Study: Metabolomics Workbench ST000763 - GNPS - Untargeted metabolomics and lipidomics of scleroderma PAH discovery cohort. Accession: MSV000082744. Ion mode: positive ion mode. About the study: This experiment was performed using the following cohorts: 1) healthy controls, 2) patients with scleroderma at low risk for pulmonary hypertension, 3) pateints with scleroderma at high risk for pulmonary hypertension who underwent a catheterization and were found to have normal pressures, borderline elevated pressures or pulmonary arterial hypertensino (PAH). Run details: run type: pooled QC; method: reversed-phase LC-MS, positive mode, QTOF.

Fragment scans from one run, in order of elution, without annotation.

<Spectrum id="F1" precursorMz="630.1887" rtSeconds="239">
<x>102.1297 223.0679 225.0610 240.1237 240.1683 241.0760 266.9934 268.0006 269.0040 281.0435 341.0193 342.0143 343.0174 355.0670 356.0666 357.0722 371.1033 372.1002 373.1014 430.1016 431.0878 445.1128 446.1157 447.1165 508.2431 518.9809 531.2725 531.2955 570.2729 595.1204 595.1718 613.1680 613.3218 613.3593 613.4302 630.1909</x>
<I>4.5 10.4 6.3 5.4 2.6 5.4 6.4 2.5 3.1 7.7 7.5 4.5 9.9 23.2 12.8 39.3 21.4 15.6 43.2 2.5 7.0 4.0 4.5 13.5 2.8 4.3 2.5 2.7 2.3 3.5 5.6 7.8 2.3 2.3 2.9 100.0</I>
</Spectrum>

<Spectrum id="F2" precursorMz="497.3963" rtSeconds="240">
<x>59.0635 67.0575 88.1139 89.1189 100.1110 102.1284 134.0924 184.0700 270.2801 377.2096 393.2064 402.3811 410.2023 413.2682 415.2724 415.2949 420.3335 420.3653 434.3981 453.2681 462.3988 462.4292 479.4938 480.2807 480.3790 480.4245 497.3923</x>
<I>33.2 3.0 17.4 7.7 1.8 5.5 4.2 2.0 7.4 8.8 1.8 5.5 3.7 5.5 40.3 3.7 1.9 1.9 7.6 6.4 3.9 3.9 6.0 7.9 13.9 6.6 100.0</I>
</Spectrum>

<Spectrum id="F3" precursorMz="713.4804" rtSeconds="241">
<x>59.0645 147.0382 163.1117 219.1740 322.2979 323.1574 323.1815 323.2513 397.1751 413.2480 416.1392 416.1596 472.2007 528.2380 528.2698 530.4353 530.4588 584.3188 593.3888 653.1389 653.4094 654.4428 654.4670 677.3644 678.4853 696.4608</x>
<I>2.2 2.1 20.7 61.3 4.1 2.0 3.1 4.1 4.5 9.7 4.6 3.5 37.5 2.6 100.0 5.2 6.1 17.9 2.8 5.8 7.3 19.7 9.7 7.4 3.0 4.5</I>
</Spectrum>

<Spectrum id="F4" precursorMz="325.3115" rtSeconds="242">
<x>55.0578 67.0577 69.0755 88.1137 95.0878 100.1134 121.0972 123.1152 125.0948 127.0837 135.1173 140.0777 149.1326 154.1016 180.1668 180.1785 181.0619 181.0947 181.1270 196.1453 198.1568 198.1906 208.1709 223.0996 224.1769 226.1893 238.1549 238.1674 241.1452 242.1859 264.9975 266.1849 283.1763 293.2832 308.2364 308.2592</x>
<I>2.9 3.7 5.2 100.0 3.5 3.8 6.3 4.2 5.4 2.6 2.5 2.6 2.6 2.7 3.1 7.4 6.8 2.9 2.9 3.8 3.8 3.0 47.9 9.7 8.9 7.9 19.7 4.2 2.5 16.8 4.4 5.3 10.6 3.7 2.8 18.2</I>
</Spectrum>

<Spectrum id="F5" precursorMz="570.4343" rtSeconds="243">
<x>89.0599 109.1084 119.0859 120.0918 133.0650 177.0908 180.1624 211.1707 235.2015 245.2263 255.2311 263.2408 281.2458 281.2524 309.1898 371.2006 385.2081 459.0311 471.4464 489.4654 489.4932 493.3772 496.5576 499.4478 499.4790 507.4817 517.4106 517.4607 535.4645 535.4932 553.3358 553.4130 553.4437 553.4828 553.5160 570.4350</x>
<I>1.1 0.6 0.7 1.2 2.4 33.8 0.6 1.0 0.6 0.6 1.8 1.5 1.0 0.9 0.6 4.7 2.8 1.3 0.6 12.4 0.9 0.5 2.4 1.7 0.9 3.1 0.5 11.6 8.6 1.2 0.7 1.2 1.2 14.8 0.9 100.0</I>
</Spectrum>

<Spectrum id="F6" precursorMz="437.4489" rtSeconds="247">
<x>57.0760 71.0883 84.0848 88.1133 113.1313 114.1369 149.0227 150.0274 167.0314 168.0376 242.2664 262.1491 278.2058 279.1602 280.1619 303.1194 313.8842 336.1918 338.3420 350.2204 350.3418 354.2017 377.1946 377.2141 377.3222 391.2818 392.2891 395.2197 395.2562 396.2968 402.3448 405.3641 419.3808 420.3260 420.3521 437.4474</x>
<I>2.6 2.5 3.5 94.3 3.6 2.1 76.6 29.1 11.7 6.1 7.3 8.6 3.3 10.8 12.9 4.3 5.8 3.2 3.2 5.2 16.1 2.9 2.7 2.4 15.1 10.0 100.0 2.2 2.2 11.3 2.2 3.4 15.3 8.6 2.9 68.6</I>
</Spectrum>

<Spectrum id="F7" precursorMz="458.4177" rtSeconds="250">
<x>88.0843 88.1132 155.0286 173.0452 285.1649 286.1712 375.2377 397.2922 397.3133 398.2967 409.3341 423.3509 440.3372 441.3257 441.3811 441.4013 458.4213</x>
<I>1.5 100.0 1.0 1.1 3.7 3.7 1.1 5.5 1.1 36.8 1.1 2.5 1.1 2.7 1.2 3.3 76.0</I>
</Spectrum>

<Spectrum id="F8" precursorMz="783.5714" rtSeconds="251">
<x>184.0748 301.1596 351.2566 351.2774 393.2319 393.2978 397.2796 413.2658 663.5594 663.5947 720.4126 723.4445 723.5785 727.4047 737.5396 765.5165 783.5653</x>
<I>2.7 0.8 2.7 0.9 1.4 83.2 1.0 40.6 9.4 1.0 1.0 2.6 4.8 1.0 1.3 3.9 100.0</I>
</Spectrum>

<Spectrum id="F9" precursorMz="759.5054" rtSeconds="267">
<x>163.1122 177.1265 184.0723 185.0779 203.1430 219.1736 368.4230 369.4321 429.3687 574.2995 655.3926 686.4161 695.4960 724.5214 741.5276 742.4727 759.5015</x>
<I>0.6 6.7 3.1 0.6 0.8 45.8 1.7 2.0 0.7 0.5 0.7 1.3 1.1 0.6 2.3 10.0 100.0</I>
</Spectrum>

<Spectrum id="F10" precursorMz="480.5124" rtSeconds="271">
<x>88.1133 89.1167 90.1186 338.1827 420.1878 420.3481 435.3406 439.2857 445.3694 463.3761 463.4090 480.5141</x>
<I>40.0 16.8 1.5 0.8 0.9 1.9 1.5 0.5 1.3 2.2 1.3 100.0</I>
</Spectrum>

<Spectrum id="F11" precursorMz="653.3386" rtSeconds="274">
<x>88.1138 104.1114 147.0257 184.0660 184.0775 219.1764 262.9795 263.0860 263.1534 413.2498 413.2676 417.1562 447.1711 447.1979 467.8447 501.3596 512.4545 557.1632 566.4424 566.4614 591.2524 593.3917 597.1246 597.1494 612.4304 615.1768 616.1556 616.1759 617.1527 635.4692 636.3130 636.3760 636.4277 636.5185 653.3394</x>
<I>1.0 0.8 1.7 0.7 0.7 3.4 1.8 3.6 1.9 3.4 7.1 2.2 7.2 1.7 2.4 1.8 3.1 4.3 21.0 5.9 1.3 2.0 7.8 3.4 10.2 1.4 2.0 3.4 1.4 2.8 1.5 0.7 2.8 2.1 100.0</I>
</Spectrum>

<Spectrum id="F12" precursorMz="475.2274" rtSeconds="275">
<x>117.0112 147.0200 147.1170 148.0220 148.1203 149.0267 165.0295 166.0339 167.0363 210.9919 211.9907 215.1427 223.0495 229.0041 231.0057 279.1170 305.0324 306.0345 307.0392 335.1758 361.0938 362.0977 362.1977 363.1003 389.1616 417.1563 417.8290 418.1600 419.1655 475.2261</x>
<I>1.3 5.6 2.1 3.0 1.6 2.3 2.6 1.3 1.5 1.4 1.0 1.0 1.7 2.4 1.3 2.1 1.6 1.8 2.1 5.1 3.4 4.0 1.0 6.3 1.1 11.5 1.3 29.1 100.0 67.3</I>
</Spectrum>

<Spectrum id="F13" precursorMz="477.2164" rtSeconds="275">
<x>57.0730 147.0197 147.1168 159.0797 187.1121 193.0415 197.1329 205.0412 213.1632 215.1426 223.0515 229.0022 241.0631 243.1744 271.2057 277.1330 279.1140 281.1319 287.0237 297.1262 305.0335 335.1768 343.0853 361.0967 417.1583 477.2141</x>
<I>2.3 1.9 2.7 3.8 1.2 3.3 1.4 2.5 4.8 14.1 21.3 1.2 2.4 6.2 24.7 1.4 37.2 1.8 1.8 2.3 20.7 68.7 1.7 50.1 100.0 10.6</I>
</Spectrum>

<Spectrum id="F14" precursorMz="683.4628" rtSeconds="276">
<x>59.0642 223.0509 224.0541 271.2047 272.2153 273.2121 279.1152 280.1180 281.1191 335.1748 336.1795 337.1847 453.1234 454.1235 455.1314 500.4405 509.1786 510.1864 511.1892 565.2515 566.2524 567.2230 567.2527 621.3113 622.3140 623.3141 624.4329</x>
<I>2.1 1.5 1.6 1.1 1.6 1.1 1.4 2.5 1.2 2.4 3.0 1.9 1.6 2.6 3.8 8.7 3.3 12.0 17.5 2.8 7.3 1.1 15.0 2.9 15.8 100.0 12.8</I>
</Spectrum>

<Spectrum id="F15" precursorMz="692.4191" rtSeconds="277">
<x>88.1153 184.0647 301.0698 328.9412 605.3068 632.1725 636.1583 692.4161</x>
<I>6.2 0.7 0.9 2.8 13.9 13.5 1.3 100.0</I>
</Spectrum>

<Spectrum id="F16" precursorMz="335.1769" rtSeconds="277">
<x>57.0746 84.0824 131.0842 133.1094 142.0773 149.0217 149.0427 157.0676 159.0781 205.0338 205.0459 205.0752 209.1416 213.1653 215.1450 223.0419 223.0538 223.0966 243.1764 252.1356 252.1691 252.1994 265.1706 271.2057 279.1135 281.1313 283.1402 293.1584 335.1747</x>
<I>3.9 1.4 0.7 1.1 0.7 21.9 1.1 2.0 3.2 0.9 0.9 1.3 1.4 1.5 4.3 1.6 4.5 2.3 5.4 5.0 1.5 2.0 1.5 11.7 12.3 1.6 4.4 1.3 100.0</I>
</Spectrum>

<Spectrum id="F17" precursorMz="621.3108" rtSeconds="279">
<x>57.0731 141.0696 143.0853 147.1165 159.0802 175.0155 193.0405 197.1317 205.0409 213.1636 215.1426 223.0508 231.0777 239.0464 241.0623 241.1952 243.1741 244.9969 271.2053 277.1355 279.1138 281.1297 297.1248 321.0293 335.1766 377.0911 397.0596 433.1536 453.1210 509.1827 565.2455 619.3290 621.3074</x>
<I>1.1 0.6 0.5 1.2 2.3 1.2 1.7 0.9 1.9 2.7 7.0 12.1 0.7 0.7 2.9 3.0 3.1 1.1 15.6 0.5 16.6 1.0 3.3 1.6 20.4 2.1 7.1 7.3 22.8 51.3 41.3 2.3 100.0</I>
</Spectrum>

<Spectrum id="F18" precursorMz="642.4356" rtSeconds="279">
<x>273.2135 280.1184 336.1818 337.1843 338.1862 455.1324 456.1277 457.1336 505.3567 511.1920 512.1933 513.1965 568.2548 569.2595 624.3148 625.3212 625.4025 642.4451</x>
<I>1.1 1.3 1.1 1.5 1.2 1.2 2.5 2.0 1.0 3.5 10.3 11.4 4.9 11.7 4.1 100.0 2.7 1.8</I>
</Spectrum>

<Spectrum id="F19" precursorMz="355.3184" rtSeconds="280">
<x>55.0588 57.0731 67.0589 69.0712 71.0876 71.0961 81.0715 83.0873 93.0700 95.0813 97.0993 109.1035 123.1129 135.1087 135.1186 139.1072 151.1470 163.1451 209.2115 234.9030 247.2452 265.2464 267.2472 267.2682 283.2682 321.3168 337.3138 338.3439 355.3231</x>
<I>8.2 4.8 1.1 4.6 5.6 3.0 4.1 7.1 1.4 1.7 4.1 3.3 2.3 2.4 1.2 3.3 2.6 8.1 3.0 2.1 7.2 3.4 2.3 14.6 3.5 20.2 86.3 100.0 34.9</I>
</Spectrum>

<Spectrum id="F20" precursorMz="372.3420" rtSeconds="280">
<x>57.0735 67.0591 69.0739 71.0878 81.0713 83.0867 85.1031 95.0854 97.1028 109.1031 123.1176 137.1321 151.1455 247.2447 265.2567 267.2664 283.2645 319.2927 337.3112 355.1052 355.3219</x>
<I>2.9 1.0 1.2 3.3 2.5 1.6 2.0 2.8 1.9 1.9 2.2 1.5 1.3 1.9 3.2 10.0 3.2 1.3 100.0 2.7 63.7</I>
</Spectrum>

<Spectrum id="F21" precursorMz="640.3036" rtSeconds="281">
<x>215.1432 216.1463 223.0519 224.0556 225.0575 271.2066 272.2093 273.2130 279.1151 280.1188 281.1214 335.1781 336.1815 337.1845 398.0638 399.0671 434.1552 453.1248 454.1268 455.1298 509.1866 510.1890 511.1911 566.2512 567.2540 621.3307 622.3146 623.3157</x>
<I>1.3 1.6 4.0 3.3 1.5 2.7 3.7 2.5 3.8 4.8 2.8 3.6 5.9 4.9 1.5 1.2 1.0 2.2 6.1 8.8 3.8 18.8 26.7 10.5 32.6 1.4 8.1 100.0</I>
</Spectrum>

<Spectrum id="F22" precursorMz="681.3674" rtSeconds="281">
<x>159.0804 213.1639 215.1427 223.0518 241.0632 241.1954 243.1743 271.2060 279.1148 297.1264 335.1778 397.0604 453.1225 509.1840 565.2469 619.3300 621.3085 622.3226 681.3724</x>
<I>1.2 1.5 4.0 7.5 1.0 2.4 2.0 10.9 11.6 1.3 18.2 3.2 16.3 41.2 49.8 2.1 100.0 4.0 11.4</I>
</Spectrum>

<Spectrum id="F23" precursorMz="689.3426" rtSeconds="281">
<x>69.0470 184.0740 453.1186 509.1958 591.4966 621.2821 621.3099 627.3121 628.3058 628.3243 629.3261 647.3219 689.3484</x>
<I>9.1 2.5 1.2 1.2 2.1 1.4 6.3 1.9 0.8 2.6 18.2 4.0 100.0</I>
</Spectrum>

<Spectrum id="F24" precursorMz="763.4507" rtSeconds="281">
<x>84.0838 143.1176 143.1546 184.0715 509.2025 616.1816 621.3011 621.3187 643.3052 703.3050 719.3224 721.3073 722.2473 763.4498</x>
<I>1.4 16.7 100.0 1.7 1.7 5.0 1.2 2.3 1.0 13.3 1.9 1.1 3.1 39.8</I>
</Spectrum>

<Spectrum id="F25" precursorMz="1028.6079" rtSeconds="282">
<x>391.2839 509.1850 565.2485 621.3108 638.3380 1028.6111</x>
<I>1.9 4.7 8.7 100.0 34.4 11.1</I>
</Spectrum>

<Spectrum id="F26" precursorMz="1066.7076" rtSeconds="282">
<x>165.0917 179.1067 205.1234 429.3741 445.4005 446.4020 621.3117 1049.6782 1063.3297 1066.7032</x>
<I>21.3 0.6 0.7 31.2 0.5 2.1 1.4 35.9 0.5 100.0</I>
</Spectrum>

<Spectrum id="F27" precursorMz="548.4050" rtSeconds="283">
<x>119.0847 155.0098 376.3934 394.4046 474.3664 505.3647 513.4184 530.3978 531.2722 531.3759 546.6772 548.4054</x>
<I>0.6 0.7 14.0 10.1 2.1 0.6 0.6 9.0 1.8 0.5 0.6 100.0</I>
</Spectrum>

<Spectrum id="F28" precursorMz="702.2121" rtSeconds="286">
<x>73.0483 147.0654 149.0447 184.0732 207.0318 221.0843 223.0640 266.9998 281.0514 297.0827 315.0940 324.9854 341.0184 355.0705 371.1017 389.1115 415.0388 429.0894 445.1204 463.1316 503.1069 519.1394 643.2941 644.2960 651.1431 667.1760 685.1843 702.2138</x>
<I>1.1 1.6 1.3 10.7 3.7 1.3 14.5 10.5 17.8 10.4 3.1 0.8 26.3 60.2 58.7 0.9 1.3 45.1 44.8 2.0 1.8 3.9 2.6 6.2 2.1 16.2 2.9 100.0</I>
</Spectrum>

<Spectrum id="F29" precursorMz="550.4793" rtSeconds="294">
<x>88.1129 100.1117 102.1276 105.0695 119.0871 132.1394 149.1333 165.0903 204.9776 317.0989 317.1073 318.1070 318.1190 377.3911 383.3720 413.2708 426.8202 429.3733 438.1660 463.2129 490.2539 497.4471 515.3739 515.4405 515.4827 532.4016 532.4260 533.3089 533.3862 533.4299 533.4657 533.4864 550.4819</x>
<I>35.7 1.1 0.6 0.7 0.8 0.6 0.6 1.9 0.6 1.0 0.9 0.5 1.0 0.6 1.7 0.8 0.6 0.6 1.0 0.9 10.9 2.2 1.6 3.4 2.8 0.7 2.0 0.9 3.9 1.2 2.3 3.3 100.0</I>
</Spectrum>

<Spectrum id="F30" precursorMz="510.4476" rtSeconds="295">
<x>88.1132 102.1320 104.1027 118.1253 123.1242 133.0858 165.1603 177.1671 184.0751 193.1936 414.2629 417.4152 435.4235 450.3071 454.1233 469.3789 475.4344 492.4964 493.3810 493.4467 493.4680 493.4867 510.4507</x>
<I>61.7 0.8 0.8 1.7 1.7 0.9 2.3 1.0 1.1 2.2 1.6 2.4 5.7 0.8 1.7 14.8 6.8 2.6 2.6 2.2 10.3 2.6 100.0</I>
</Spectrum>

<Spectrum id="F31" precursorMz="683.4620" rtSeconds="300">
<x>59.0628 280.1210 293.2066 336.1753 353.1774 409.2657 413.2714 454.1109 468.3662 499.4781 500.4767 500.4970 504.1168 510.1817 510.2040 511.1863 566.2476 567.2404 567.2675 593.5097 615.1928 619.1744 621.4294 622.2950 622.3187 623.1588 623.1914 623.3215 623.4379 623.4731 623.4886 624.4828 642.2692 652.4201 666.4937 683.4690</x>
<I>4.9 1.1 1.4 0.9 2.4 1.8 4.3 0.8 0.8 1.7 2.4 6.9 0.9 0.6 2.5 4.4 4.6 2.8 3.1 0.9 5.0 1.1 0.7 1.8 5.3 0.8 5.9 23.4 1.6 0.9 3.0 16.0 1.1 1.4 0.7 100.0</I>
</Spectrum>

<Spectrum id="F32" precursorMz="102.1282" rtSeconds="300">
<x>53.0062 57.0746 58.0687 59.9042 60.0480 60.0845 61.0672 74.0984 102.1295</x>
<I>0.7 0.8 2.3 0.7 47.1 33.9 0.7 1.3 100.0</I>
</Spectrum>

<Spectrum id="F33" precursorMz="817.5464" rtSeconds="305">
<x>163.1116 219.1751 364.1919 444.2188 470.2249 503.2924 526.2866 558.2520 576.2698 630.3410 632.3303 670.3807 675.5312 686.1849 688.3939 697.5220 713.4886 744.4523 757.5380 800.5190 814.9378 817.5453</x>
<I>5.6 11.7 1.4 0.9 4.7 2.3 2.4 0.8 19.4 0.7 33.5 1.3 0.7 0.8 67.9 3.3 4.4 20.8 2.1 6.1 1.5 100.0</I>
</Spectrum>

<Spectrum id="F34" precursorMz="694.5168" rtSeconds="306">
<x>59.0642 74.0979 88.1143 155.0135 184.0700 304.2878 407.2597 445.3686 474.4620 492.4522 492.4801 505.3705 579.5324 579.5749 616.1689 664.9709 694.5175</x>
<I>1.3 3.2 3.3 2.2 1.4 1.9 1.3 2.0 3.1 1.1 4.4 1.4 85.9 1.5 1.2 4.3 100.0</I>
</Spectrum>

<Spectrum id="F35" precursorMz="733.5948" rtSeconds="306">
<x>86.1008 184.0734 282.2803 300.2879 306.2754 465.3465 548.3358 616.1837 638.1541 657.5355 675.5449 697.5632 698.5087 715.5694 716.4922 716.5175</x>
<I>1.8 61.5 21.6 1.3 2.0 1.2 1.3 5.7 2.4 2.0 100.0 4.0 5.0 6.1 2.2 13.5</I>
</Spectrum>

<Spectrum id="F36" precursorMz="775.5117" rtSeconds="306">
<x>123.0932 184.0733 385.2828 416.1846 475.2740 503.3031 514.4559 592.4398 614.1794 616.1743 675.5394 697.5147 713.2282 713.4556 713.4867 715.2595 715.2872 715.4583 716.4282 716.4518</x>
<I>3.4 16.8 3.8 2.4 9.2 13.6 3.5 1.9 5.7 100.0 2.0 8.1 3.1 4.0 34.4 4.6 5.7 8.8 3.1 5.2</I>
</Spectrum>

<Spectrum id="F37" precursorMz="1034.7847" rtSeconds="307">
<x>413.2654 414.2676 514.4671 617.1783 638.4332 638.4688 641.4305 643.2703 643.2993 644.2628 644.3021 644.3334 644.4761 697.5250 697.5452 698.5234 700.4906 701.5164 895.2194 911.0369 942.4225 965.3094 972.4506 1034.7894</x>
<I>65.3 31.6 3.9 1.4 2.9 2.9 4.4 5.4 46.9 12.4 100.0 9.0 1.5 27.9 18.7 7.6 3.0 1.5 20.7 5.2 1.8 7.1 1.8 17.9</I>
</Spectrum>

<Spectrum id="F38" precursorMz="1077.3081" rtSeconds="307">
<x>229.1400 456.3455 616.1812 644.2701 697.5303 697.5446 698.5271 700.4775 999.4127 1000.4414 1015.4097 1015.5558 1017.3108 1017.3738 1017.4548 1017.4976 1036.3860 1036.4375 1046.3690 1077.2999</x>
<I>3.0 20.9 40.6 10.0 66.5 10.4 36.3 41.5 6.2 12.4 100.0 25.0 12.5 25.0 56.3 6.3 33.7 25.2 19.0 21.5</I>
</Spectrum>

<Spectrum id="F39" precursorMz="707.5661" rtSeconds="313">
<x>184.0753 494.4877 500.4805 518.4932 524.5018 648.4900 707.5663</x>
<I>0.6 1.6 1.3 0.8 13.1 30.7 100.0</I>
</Spectrum>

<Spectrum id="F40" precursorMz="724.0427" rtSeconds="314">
<x>146.9818 519.4947 540.4744 541.4772 664.4670 665.4705 722.2314 724.0429</x>
<I>2.5 1.2 40.0 61.6 46.1 100.0 1.3 8.2</I>
</Spectrum>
